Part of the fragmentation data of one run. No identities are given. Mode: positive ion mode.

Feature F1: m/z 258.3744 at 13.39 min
#m/z (Th) | relative abundance
136.9702 | 100
198.9967 | 79
171.0160 | 53
99.0827 | 51
113.0962 | 46
160.9713 | 46
147.1686 | 42
74.0133 | 41
202.9850 | 41
109.1392 | 40
193.0065 | 40
111.9455 | 39
202.0049 | 37
194.9720 | 36
230.9498 | 36
109.0622 | 35
163.0640 | 35
209.9721 | 35
205.9421 | 34
254.9688 | 34
187.0361 | 33
155.0591 | 32
247.0286 | 32
154.9897 | 29
157.0982 | 29
217.0160 | 29
205.0861 | 27
256.0443 | 26

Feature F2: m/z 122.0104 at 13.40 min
#m/z (Th) | relative abundance
106.9914 | 100
105.1117 | 98
107.1174 | 95
94.0967 | 88

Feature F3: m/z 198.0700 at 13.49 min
#m/z (Th) | relative abundance
116.9687 | 100
157.0294 | 99
138.9998 | 84
159.0225 | 83
129.0002 | 51
99.0946 | 50
158.0201 | 49
175.0427 | 49
95.0840 | 48
120.9987 | 48
122.9927 | 47
107.0329 | 42
157.1306 | 42
194.9859 | 41
105.1015 | 40
193.0618 | 38
139.9981 | 34
153.0727 | 34
141.0141 | 33
142.0133 | 33
157.9450 | 33
176.9671 | 32
169.0297 | 30
156.0322 | 27
98.1241 | 26
161.1809 | 17
140.9739 | 14

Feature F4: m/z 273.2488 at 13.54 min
#m/z (Th) | relative abundance
235.0413 | 100
199.0117 | 50
187.2376 | 37
217.0254 | 35
175.9769 | 34
208.9178 | 30
134.9840 | 28
192.2467 | 27
220.9186 | 27
256.2577 | 27
182.0070 | 26
242.9566 | 26
229.2198 | 25
190.9903 | 25
258.2179 | 23
191.0123 | 22
173.9929 | 22
253.0432 | 20
176.1050 | 19
199.0510 | 19
271.1541 | 17
167.1202 | 14
146.9731 | 11
237.0424 | 7
167.1510 | 7

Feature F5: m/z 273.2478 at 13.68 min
#m/z (Th) | relative abundance
217.0239 | 100
199.0090 | 78
235.0422 | 74
156.1589 | 56
193.0591 | 48
254.1565 | 48
232.0345 | 47
158.9873 | 46
169.0944 | 45
208.1190 | 44
143.9123 | 39
121.1315 | 38
134.9953 | 38
72.9701 | 36
139.0212 | 35
172.8683 | 30
196.1859 | 27
153.0134 | 26
219.2004 | 24
200.9654 | 23
115.8580 | 16
114.9834 | 13

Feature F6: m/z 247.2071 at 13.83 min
#m/z (Th) | relative abundance
135.1025 | 100
136.9616 | 46
153.1195 | 39
191.9792 | 32
149.9586 | 31
136.0964 | 30
167.0198 | 30
222.0087 | 30
217.0101 | 28
228.9456 | 28
178.9853 | 26
134.0076 | 24
213.9888 | 24
209.0042 | 24
202.0361 | 18
244.9650 | 4

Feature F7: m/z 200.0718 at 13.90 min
#m/z (Th) | relative abundance
139.0024 | 100
159.0186 | 75
157.0227 | 72
120.9947 | 64
107.0285 | 41
117.9740 | 39
125.0516 | 39
157.1406 | 38
122.9909 | 37
140.9975 | 36
116.9730 | 33
96.8584 | 32
129.0044 | 32
177.9907 | 31
175.0407 | 30
177.0468 | 30
96.9760 | 29
159.0477 | 28
63.0258 | 23
158.0139 | 16
175.1000 | 7

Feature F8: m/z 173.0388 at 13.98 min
#m/z (Th) | relative abundance
157.0408 | 100
139.0014 | 91
116.9924 | 62
113.0518 | 59
88.9970 | 57
150.0586 | 55
157.0213 | 48
113.9797 | 46
117.0204 | 46
151.0893 | 46
98.9975 | 45
109.1392 | 44
107.0326 | 43
132.0528 | 41
159.1531 | 38
135.9989 | 36
133.9500 | 28
148.0344 | 20
138.1264 | 15
139.1224 | 14

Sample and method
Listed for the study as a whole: Acropora, Porites
MS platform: maXis
Material: coral or algae tissue disc
Setting: Vostok island
Extract: 70% methanol
Transect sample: A
Method: maXis qTOF positive mode
Data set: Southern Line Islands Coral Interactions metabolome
